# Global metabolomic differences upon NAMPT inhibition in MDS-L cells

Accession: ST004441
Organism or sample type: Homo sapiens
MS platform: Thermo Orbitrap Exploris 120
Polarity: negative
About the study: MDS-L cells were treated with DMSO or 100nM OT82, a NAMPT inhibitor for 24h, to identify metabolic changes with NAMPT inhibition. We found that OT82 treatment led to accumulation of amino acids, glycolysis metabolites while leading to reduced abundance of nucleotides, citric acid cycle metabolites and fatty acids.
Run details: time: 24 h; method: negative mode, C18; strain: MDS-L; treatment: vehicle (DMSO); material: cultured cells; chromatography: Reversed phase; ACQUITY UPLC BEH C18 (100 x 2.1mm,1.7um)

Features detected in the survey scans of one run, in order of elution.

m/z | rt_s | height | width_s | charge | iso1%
766.539 | 197 | 4.1e4 | 9 | - | -
122.024 | 197 | 3.2e4 | 8 | - | -
393.278 | 197 | 2.7e5 | 3 | 1 | 26
403.307 | 197 | 1.1e5 | 2 | - | -
138.020 | 197 | 3.3e4 | 3 | - | -
199.170 | 197 | 3.0e4 | 2 | - | -
156.912 | 198 | 4.2e4 | 17 | - | -
339.761 | 198 | 2.9e4 | 4 | - | -
155.035 | 198 | 4.3e4 | 6 | - | -
258.845 | 198 | 3.1e4 | 13 | - | -
243.160 | 198 | 2.8e4 | 5 | - | -
399.975 | 198 | 6.2e4 | 12 | 3 | 37
202.958 | 198 | 3.0e4 | 3 | - | -
536.406 | 198 | 3.0e4 | 11 | - | -
99.926 | 198 | 4.0e5 | 6 | - | -
377.299 | 198 | 5.9e4 | 7 | - | -
794.547 | 198 | 2.9e4 | 1 | - | -
215.129 | 198 | 2.8e4 | 3 | - | -
96.009 | 198 | 2.7e4 | 3 | - | -
333.280 | 199 | 7.9e4 | 2 | - | -
171.832 | 199 | 5.8e4 | 8 | - | -
145.039 | 199 | 3.5e4 | 1 | - | -
470.261 | 199 | 3.4e4 | 2 | - | -
119.024 | 199 | 2.8e4 | 2 | - | -
136.893 | 199 | 5.9e4 | 2 | - | -
297.280 | 199 | 4.0e4 | 5 | - | -
888.568 | 199 | 3.4e4 | 8 | - | -
759.509 | 199 | 3.2e4 | 5 | - | -
249.153 | 199 | 2.8e4 | 11 | - | -
120.032 | 199 | 1.8e5 | 161 | - | -
158.082 | 199 | 3.5e4 | 4 | - | -
459.327 | 199 | 2.9e4 | 2 | - | -
166.023 | 199 | 2.8e4 | 3 | - | -
210.044 | 199 | 2.8e4 | 4 | - | -
868.607 | 199 | 2.7e4 | 2 | - | -
379.252 | 199 | 3.4e4 | 2 | - | -
351.252 | 200 | 3.5e4 | 3 | - | -
207.012 | 200 | 3.4e4 | 5 | - | -
257.139 | 200 | 3.3e4 | 3 | - | -
445.239 | 200 | 2.8e4 | 2 | - | -
